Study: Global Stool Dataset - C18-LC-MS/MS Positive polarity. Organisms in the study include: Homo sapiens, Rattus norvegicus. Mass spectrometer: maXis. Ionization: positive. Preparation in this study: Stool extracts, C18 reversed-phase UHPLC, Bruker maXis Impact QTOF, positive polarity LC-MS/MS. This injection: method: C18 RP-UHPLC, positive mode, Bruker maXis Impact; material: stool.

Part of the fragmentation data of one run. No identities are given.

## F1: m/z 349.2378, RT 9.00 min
344.295 8
333.162 11
331.261 13
304.274 8
257.093 9
227.053 8
223.072 8
221.159 9
218.882 8
203.183 11
203.098 7
199.117 8
198.092 8
193.130 11
183.055 8
177.131 8
173.135 9
165.093 100
159.086 8
151.128 10
149.099 9
143.086 8
137.094 7
128.109 7
125.065 10
109.112 8
105.069 9
91.057 9

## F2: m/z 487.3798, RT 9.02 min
487.381 100
485.338 26
467.335 16
453.295 10
433.310 9
425.322 8
340.270 8
339.270 9
339.238 10
330.173 9
303.238 8
289.182 8
201.168 8
191.110 10
179.874 9
177.124 9
175.149 11
173.133 9
165.089 8
161.133 15
156.037 8
137.094 8
135.116 9
135.081 9
133.100 8
125.098 8
121.104 11
119.088 8

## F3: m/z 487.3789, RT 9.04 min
487.380 100
485.420 8
485.342 20
468.331 8
468.297 8
460.765 9
451.318 8
425.316 11
387.187 8
375.253 9
321.251 12
294.107 9
252.139 8
250.164 8
221.162 11
209.153 12
191.184 9
176.993 8
161.131 12
149.136 10
143.088 8
135.119 15
133.103 15
133.067 7
131.089 7
126.092 9
121.102 11
110.061 11

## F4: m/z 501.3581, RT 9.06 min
501.358 100
499.379 32
499.305 7
498.365 5
498.323 8
483.345 7
343.229 5
338.273 5
333.245 5
331.235 5
309.210 5
302.159 5
263.174 5
261.151 5
233.153 5
207.176 5
207.135 7
201.129 9
198.977 9
189.168 8
187.157 5
180.101 6
179.139 5
179.072 5
162.139 6
145.103 5
123.116 5
119.085 9

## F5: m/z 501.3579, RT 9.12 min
501.359 100
499.380 31
498.359 12
485.340 8
484.351 7
484.303 6
483.310 8
463.346 6
446.351 7
338.272 6
335.260 6
260.170 8
257.204 6
233.155 6
221.159 8
205.088 7
203.145 6
192.048 7
186.078 5
185.078 7
184.077 14
179.070 8
175.148 8
163.110 9
145.099 6
135.121 7
131.087 7
105.111 6

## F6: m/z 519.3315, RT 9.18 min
519.334 100
517.387 35
517.355 44
517.316 52
516.377 31
501.326 25
499.308 15
460.262 16
459.255 38
321.044 15
319.236 22
305.221 16
299.187 18
297.170 20
295.154 39
263.164 28
262.148 16
261.145 27
255.186 16
238.157 17
231.030 19
223.169 16
184.076 27
171.118 23
149.133 16
136.079 16
130.069 19
109.102 23

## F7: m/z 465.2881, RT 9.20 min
465.292 23
463.279 7
462.339 7
445.347 6
426.327 9
411.363 19
392.254 9
391.249 16
317.212 15
250.186 7
203.144 10
195.104 6
191.106 9
190.131 21
189.128 88
176.115 7
175.114 12
171.103 12
170.104 7
165.091 10
163.149 7
163.113 9
155.107 10
150.101 23
149.098 100
135.117 7
120.083 12
105.072 7

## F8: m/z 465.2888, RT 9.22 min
465.289 16
463.355 7
444.349 10
411.362 9
391.250 14
331.234 9
326.158 6
317.210 31
315.266 8
265.181 7
221.153 7
203.146 12
197.138 7
191.132 8
190.129 9
189.130 50
183.122 7
175.111 14
173.107 9
171.108 6
165.092 8
149.099 100
147.122 11
135.115 7
133.102 7
125.097 8
109.103 8
107.088 9

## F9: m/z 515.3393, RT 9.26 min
513.362 100
498.383 25
498.342 27
498.327 34
497.322 44
459.252 40
441.232 25
431.326 21
392.214 22
373.185 30
329.172 29
319.223 26
295.148 51
262.090 25
243.134 21
243.057 22
207.107 23
181.122 26
175.082 22
159.114 29
151.077 21
145.106 26
135.120 27
133.100 28
130.110 27
125.058 21
123.119 35
97.104 22

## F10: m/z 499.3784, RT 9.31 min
499.379 100
497.366 43
469.369 18
416.330 8
415.324 15
385.315 14
337.276 12
313.272 9
295.247 7
277.183 9
263.138 7
261.150 9
255.208 9
247.174 7
219.136 8
202.015 11
197.134 7
187.148 9
185.083 7
184.075 56
171.122 9
165.096 10
153.099 7
139.035 8
131.082 10
108.091 7
105.075 7
98.982 10

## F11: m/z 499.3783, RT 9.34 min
499.377 100
497.362 19
497.285 8
484.306 8
481.370 8
470.370 10
469.365 8
441.339 8
416.324 13
387.250 7
360.307 8
339.235 7
300.134 7
283.206 7
261.156 8
249.112 7
191.182 7
189.166 8
185.080 10
184.076 14
175.150 14
161.132 8
135.083 7
133.063 8
121.087 7
109.102 13
107.050 10
105.072 10

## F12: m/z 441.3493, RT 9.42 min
441.352 100
329.163 4
299.141 9
289.128 4
287.134 5
285.147 4
249.187 4
243.214 4
237.220 4
219.186 4
213.159 5
203.192 4
199.148 8
187.147 5
180.102 5
175.152 5
168.102 8
167.093 4
165.092 4
159.118 6
155.010 5
151.859 4
151.087 6
147.118 11
143.088 5
133.102 5
121.100 10
119.086 5

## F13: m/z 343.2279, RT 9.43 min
343.228 100
328.244 10
307.176 11
283.103 10
258.124 10
253.160 12
200.154 10
197.128 10
191.066 11
183.963 10
178.095 13
164.117 11
161.015 11
159.118 11
159.083 11
151.045 11
149.987 10
147.140 11
147.083 17
144.999 11
140.052 15
135.047 12
135.010 11
131.084 10
131.049 12
123.086 10
117.074 17
95.084 11

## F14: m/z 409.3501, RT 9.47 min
409.355 36
407.274 33
392.301 47
351.298 32
341.248 30
297.187 88
280.176 33
279.175 98
261.159 32
254.199 37
253.193 100
243.150 31
235.184 32
233.166 86
221.169 58
215.182 31
208.191 75
207.185 93
205.177 90
195.188 40
189.161 38
185.132 31
177.164 53
175.113 64
151.111 37
147.117 60
145.104 60
133.101 43

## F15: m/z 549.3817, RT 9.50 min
549.381 100
547.363 60
534.241 10
490.321 14
395.322 10
385.129 11
361.270 11
351.265 11
343.226 11
327.216 15
323.187 11
307.186 13
305.173 21
299.185 20
291.196 10
277.220 10
263.165 19
246.156 11
221.157 14
219.141 10
212.093 11
169.074 10
165.092 10
147.086 19
143.091 11
137.131 11
135.120 13
123.118 11

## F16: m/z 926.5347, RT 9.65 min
825.498 18
740.395 14
739.385 39
683.421 14
668.350 37
649.294 33
598.313 30
597.311 54
511.335 13
486.232 15
485.230 28
484.286 14
484.228 81
456.232 30
439.202 17
384.228 14
372.144 29
371.141 100
359.231 22
343.149 27
341.221 15
274.088 52
260.164 20
242.153 14
211.143 17
203.140 14
171.117 41
143.119 16

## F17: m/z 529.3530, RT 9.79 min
529.352 100
527.336 27
513.352 10
511.340 9
476.322 10
467.750 9
359.213 8
307.190 17
306.142 10
305.168 10
289.148 9
279.156 18
265.186 10
251.203 15
245.165 9
242.165 8
235.133 9
217.126 13
215.079 8
191.140 10
187.154 14
185.138 11
181.126 8
180.102 11
175.118 9
151.112 11
149.132 19
135.117 10

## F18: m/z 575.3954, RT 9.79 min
575.393 100
573.841 7
573.377 29
460.359 9
386.276 7
375.357 7
375.237 7
359.296 10
353.235 15
351.221 11
347.246 9
337.234 7
327.182 7
325.167 7
317.211 10
311.220 7
309.205 9
305.166 10
289.180 13
281.177 8
279.156 9
271.167 8
263.163 10
251.128 9
203.148 8
201.170 9
163.150 7
161.136 9

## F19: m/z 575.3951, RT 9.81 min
575.393 100
573.380 38
557.376 9
541.377 11
457.238 9
382.235 9
357.283 13
356.994 9
353.197 11
325.201 13
317.209 14
311.225 13
303.163 10
301.146 14
297.247 8
290.179 10
281.172 9
280.112 11
261.146 18
257.111 9
251.133 9
217.095 10
195.133 8
175.145 14
171.150 9
147.079 9
137.129 8
136.074 12

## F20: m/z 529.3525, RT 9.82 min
529.353 100
527.333 46
512.335 12
471.346 11
389.262 11
309.204 20
307.210 11
307.183 20
305.139 12
267.146 11
262.151 13
261.144 15
241.195 11
219.141 17
219.095 12
218.107 11
213.127 11
203.150 11
201.257 11
196.116 11
159.117 15
143.088 18
139.119 11
137.132 12
137.096 13
132.973 11
120.091 14
80.995 10

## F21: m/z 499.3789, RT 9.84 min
499.379 100
497.363 29
497.305 5
483.328 4
479.273 4
470.371 7
469.367 11
452.283 5
436.341 4
415.258 5
411.320 4
383.433 4
335.236 5
333.245 9
327.192 4
321.180 4
319.277 4
263.197 4
256.109 4
237.183 5
219.142 5
205.155 4
184.119 4
175.145 4
167.120 4
161.129 4
147.082 5
95.086 7

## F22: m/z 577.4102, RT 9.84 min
577.408 58
575.397 100
575.288 27
557.384 20
360.308 16
359.298 58
356.256 13
354.226 14
351.222 13
339.248 12
337.234 17
327.180 16
323.276 15
317.209 13
309.209 19
289.179 24
283.188 17
281.175 16
263.204 12
209.153 12
201.185 16
184.140 13
161.135 16
149.133 22
123.121 11
121.102 21
109.100 13
107.086 20

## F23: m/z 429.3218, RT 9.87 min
429.322 100
427.337 43
411.360 14
382.245 26
360.379 13
315.212 16
315.052 15
313.176 12
289.223 28
271.209 15
258.116 14
253.194 22
249.065 12
215.188 13
215.104 12
199.143 13
189.167 17
161.132 22
159.117 12
151.079 20
149.131 17
147.116 19
145.100 26
137.094 13
135.118 17
135.081 16
131.084 15
115.039 18

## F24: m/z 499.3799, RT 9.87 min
499.380 100
497.358 22
496.359 6
469.375 12
465.369 8
452.279 13
451.275 47
433.267 26
415.251 27
353.189 6
347.289 12
337.272 6
301.142 9
279.155 9
278.154 8
273.224 11
261.149 12
255.210 6
239.170 7
229.197 6
225.075 6
223.182 7
197.198 6
177.088 6
161.132 11
161.058 9
159.119 11
119.055 6

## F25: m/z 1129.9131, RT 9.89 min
753.608 1
735.599 1
699.577 1
361.305 4
360.302 29
359.300 100
342.291 4
341.288 16
324.280 1
323.277 4
277.218 2
263.203 3
249.188 3
245.229 3
237.187 2
235.171 1
223.172 3
209.156 3
205.197 2
195.140 3
191.182 2
181.124 1
177.166 4
169.125 2
163.150 3
151.150 1
149.134 4
135.119 2

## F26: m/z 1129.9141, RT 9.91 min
735.599 1
361.305 3
360.302 22
359.300 100
342.290 3
341.288 14
324.280 1
323.277 5
277.219 2
263.203 3
249.188 3
245.229 2
237.187 2
235.172 1
223.171 2
217.197 1
209.156 2
205.197 1
195.140 4
191.181 2
181.124 1
177.165 3
169.124 2
163.150 2
151.149 1
149.134 3
135.118 1

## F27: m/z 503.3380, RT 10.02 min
503.338 100
501.374 20
501.322 17
500.380 25
500.352 8
488.334 8
487.342 10
485.324 9
452.282 16
451.279 21
434.276 14
433.326 10
433.265 44
416.255 11
415.256 30
398.250 7
397.249 13
317.164 8
315.235 7
287.163 8
281.174 10
263.160 8
223.174 9
206.989 7
205.083 9
197.131 9
187.149 7
165.094 7

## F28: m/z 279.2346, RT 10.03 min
275.118 2
225.186 6
216.124 2
211.171 7
210.158 3
209.157 3
201.041 2
195.142 3
177.162 2
171.085 2
160.949 2
155.018 2
151.027 2
150.028 12
149.025 100
147.117 2
137.127 2
135.117 3
130.171 2
121.102 2
121.029 10
119.085 2
111.894 2
109.102 4
105.072 2
91.055 2
64.011 2
57.987 1

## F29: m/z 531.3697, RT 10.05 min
531.369 100
529.353 58
528.409 12
515.384 10
513.364 11
512.345 12
511.341 17
497.374 9
493.329 15
493.261 10
451.276 9
408.215 10
383.301 17
355.269 10
320.105 9
309.206 22
301.153 20
279.158 10
261.143 19
239.167 10
215.187 18
207.767 9
207.141 10
180.189 10
176.994 18
158.967 10
149.134 9
135.083 14

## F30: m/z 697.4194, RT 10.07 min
697.420 100
694.466 2
640.415 3
639.416 6
612.680 2
607.280 2
400.286 2
389.102 2
375.256 2
372.233 2
362.219 2
362.155 2
358.171 2
351.197 2
339.195 2
323.254 3
323.125 2
322.251 3
319.227 3
199.039 2
158.080 2
149.076 2
147.082 2
144.072 2
140.075 2
139.077 2
136.933 2
113.962 2

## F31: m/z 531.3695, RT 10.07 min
531.369 100
529.452 9
529.356 41
529.305 10
515.345 10
514.353 9
513.357 16
512.336 9
511.348 17
389.203 10
349.712 9
325.265 8
303.233 10
292.195 8
281.176 16
264.173 10
262.152 8
257.234 11
255.191 9
247.208 8
239.168 9
201.159 8
179.107 16
159.121 16
153.089 8
149.133 8
138.094 9
137.133 8

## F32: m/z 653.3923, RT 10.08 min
653.393 100
651.593 2
651.476 3
651.417 4
650.456 2
597.400 2
596.389 3
595.390 4
567.280 2
471.355 2
451.276 4
376.252 3
375.256 6
357.240 2
354.239 2
346.247 3
345.292 4
345.238 10
334.282 3
333.281 5
331.225 3
330.245 2
329.243 5
294.179 2
280.117 2
277.219 2
263.205 2
213.128 2

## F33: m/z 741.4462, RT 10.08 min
741.446 100
739.484 5
739.447 6
727.665 4
593.404 4
445.139 4
421.339 4
361.208 6
359.298 8
357.283 4
345.246 6
345.146 4
333.283 4
319.228 7
306.126 4
305.188 5
297.063 6
249.187 6
248.217 4
235.183 5
223.022 4
219.139 4
208.145 5
149.136 4
143.124 5
140.070 4
139.058 8
93.075 5

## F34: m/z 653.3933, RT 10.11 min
653.392 100
651.478 4
650.467 5
595.393 4
451.273 3
375.250 3
360.295 2
355.194 3
351.251 3
346.353 3
346.250 2
345.240 12
343.228 3
334.284 3
333.279 4
329.245 2
327.229 6
319.231 3
316.180 3
281.250 6
226.069 2
218.154 2
213.032 2
200.157 2
179.911 2
173.021 2
137.059 2
107.089 2

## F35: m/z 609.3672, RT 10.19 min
609.367 100
607.422 9
589.364 6
564.420 6
555.446 6
551.365 7
547.413 5
530.720 5
498.244 5
449.259 5
446.222 5
429.219 5
383.202 8
368.138 5
357.286 6
337.199 5
334.279 7
325.165 6
323.260 7
303.169 7
301.146 11
244.208 5
199.101 5
186.088 6
150.145 5
144.091 6
133.103 5
132.994 5

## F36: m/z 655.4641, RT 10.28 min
655.464 8
653.391 5
575.415 3
378.207 2
374.209 2
373.206 7
357.201 6
356.199 18
355.272 2
355.196 100
354.206 2
353.257 3
353.194 6
352.256 4
351.253 5
341.211 2
339.186 8
338.188 16
337.243 2
337.185 71
336.183 3
335.171 12
323.259 3
299.120 4
281.108 2
255.087 2
228.052 2
213.049 2

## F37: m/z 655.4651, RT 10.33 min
655.459 7
653.391 2
375.207 3
373.204 7
372.222 2
357.198 7
356.199 28
355.196 100
354.200 5
353.262 3
353.194 6
352.260 3
351.253 4
339.186 6
338.189 15
337.186 94
336.180 5
335.180 7
334.181 2
324.285 2
323.258 3
299.115 6
289.092 3
215.059 2
199.002 2
189.005 3
185.012 2
170.999 4

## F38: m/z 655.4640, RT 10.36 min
655.463 5
653.478 3
653.416 3
653.398 3
638.459 3
373.203 6
359.330 2
359.260 15
358.229 3
357.200 8
356.200 24
355.196 100
354.200 4
353.196 6
339.192 7
338.189 12
337.184 68
336.186 4
335.171 9
333.157 3
323.258 4
299.117 3
289.092 2
271.090 3
189.008 3
185.012 2
111.081 2
103.040 3

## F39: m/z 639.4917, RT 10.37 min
639.489 30
475.282 6
375.245 27
363.289 12
358.239 15
357.235 83
346.182 6
343.289 6
343.224 8
341.219 10
340.227 16
340.125 6
339.223 100
337.272 14
337.099 8
327.239 9
324.267 7
323.261 13
322.214 7
321.212 23
315.182 10
301.143 7
267.166 6
251.209 6
202.087 7
163.110 8
149.099 6
96.094 6

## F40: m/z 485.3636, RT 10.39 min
485.359 100
483.360 5
443.320 6
436.304 4
435.307 3
357.253 4
321.282 6
305.250 3
289.266 3
280.134 4
279.154 4
278.240 4
249.262 4
235.130 4
234.238 4
215.183 6
209.140 6
193.132 4
192.048 5
177.100 6
169.105 4
166.999 4
155.014 4
149.127 4
135.116 7
121.067 4
98.985 5
92.055 4

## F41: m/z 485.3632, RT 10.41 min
485.359 100
482.372 5
469.338 6
447.355 4
442.383 5
435.313 6
427.719 4
423.369 6
345.246 4
287.208 6
283.239 5
267.218 4
243.208 5
207.182 4
203.182 4
191.187 4
187.147 5
161.096 5
159.119 5
154.099 5
147.117 4
137.059 4
133.106 6
131.089 5
119.003 4
95.087 5
93.076 4
55.063 4

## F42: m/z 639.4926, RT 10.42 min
639.493 23
637.435 9
376.244 15
375.243 47
363.296 15
363.182 7
358.237 45
357.233 100
355.217 12
347.267 9
345.251 8
343.227 9
341.214 11
340.225 26
340.128 7
339.224 97
338.281 9
337.270 15
337.236 11
337.206 10
328.391 7
327.235 9
323.255 13
321.210 30
313.278 12
269.233 7
255.178 7
210.132 7

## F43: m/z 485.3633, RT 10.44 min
485.359 100
483.379 2
467.328 2
465.364 1
453.311 4
436.300 1
435.305 2
378.127 1
365.255 2
321.278 3
315.237 2
271.180 1
268.099 2
251.187 2
249.256 2
230.146 2
223.166 2
222.064 2
200.159 2
194.053 1
171.116 2
171.088 2
167.102 1
163.152 2
155.013 2
153.068 2
137.132 2
131.088 2

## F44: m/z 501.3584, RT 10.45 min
499.377 100
495.129 29
487.332 37
483.394 37
481.412 30
464.373 28
457.757 28
335.260 33
325.257 30
279.157 49
275.177 35
261.144 32
259.211 28
258.028 36
250.963 29
238.173 28
229.208 36
229.164 33
225.189 30
211.983 31
189.162 31
187.043 30
179.104 29
173.137 28
164.991 30
149.135 47
133.108 33
102.063 28

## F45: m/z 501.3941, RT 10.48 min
501.391 100
499.378 17
498.374 4
479.199 3
372.236 3
339.222 3
328.240 3
323.181 3
321.209 4
318.971 3
317.656 3
291.251 4
277.179 3
255.166 3
245.193 3
245.159 3
241.076 3
210.129 3
203.180 3
201.131 4
195.824 3
189.093 3
187.146 3
161.095 3
159.120 6
148.089 3
121.106 3
95.090 4

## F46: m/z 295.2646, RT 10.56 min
295.265 100
291.159 11
278.247 10
257.253 9
254.816 10
236.174 11
227.197 11
225.187 17
187.146 11
183.074 11
178.982 10
169.099 14
169.071 9
165.134 10
162.136 9
160.116 9
157.102 9
154.961 9
153.129 14
149.099 17
121.939 9
121.063 9
119.970 10
115.968 15
111.048 11
105.074 11
97.033 10
96.090 11

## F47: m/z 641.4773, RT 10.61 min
639.437 3
609.368 3
520.720 3
373.236 4
361.248 3
350.279 12
349.275 39
346.279 3
345.244 3
344.228 23
343.224 100
341.269 4
341.205 4
337.205 3
327.229 4
327.171 3
322.252 6
321.246 10
299.260 10
281.248 5
251.203 5
245.231 4
236.167 11
196.133 3
165.132 4
141.128 4
125.134 3
123.119 4

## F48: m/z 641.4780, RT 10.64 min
393.234 5
359.214 5
356.220 4
350.276 9
350.237 4
349.276 32
345.233 7
345.073 4
344.228 10
343.279 5
343.225 100
341.206 5
325.221 4
323.298 3
322.252 5
321.242 13
303.186 4
300.263 4
299.262 20
281.249 4
237.164 4
236.171 7
161.135 5
161.065 4
151.076 3
149.026 4
141.130 5
123.082 3

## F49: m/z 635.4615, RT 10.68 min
635.463 35
633.420 12
595.832 8
428.694 9
373.227 58
364.298 8
356.221 17
355.219 100
353.183 9
341.237 11
339.199 9
338.205 18
338.112 18
337.210 43
337.103 17
335.269 19
335.127 9
328.236 15
327.233 23
322.241 14
321.243 89
289.100 9
259.201 10
223.070 9
211.876 8
202.169 8
110.101 9
50.909 10

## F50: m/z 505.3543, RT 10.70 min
505.355 100
503.340 34
502.363 31
486.375 14
470.338 15
422.294 14
411.385 14
337.212 14
281.172 33
279.164 18
263.165 18
253.147 17
251.201 20
244.099 18
219.047 20
198.192 14
177.034 20
176.079 14
167.141 13
164.968 14
161.133 14
156.079 15
155.010 36
149.098 14
147.119 22
135.139 15
130.033 14
124.080 15

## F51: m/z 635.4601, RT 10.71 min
635.455 36
633.477 19
633.425 18
573.341 11
527.254 10
510.139 20
488.732 11
465.698 10
441.912 10
386.176 10
374.234 16
373.226 67
356.222 47
355.218 95
350.259 11
341.129 11
338.276 11
338.208 16
338.181 11
337.273 11
337.208 33
322.244 21
321.243 100
308.114 11
247.058 11
222.109 14
159.081 11
155.005 11
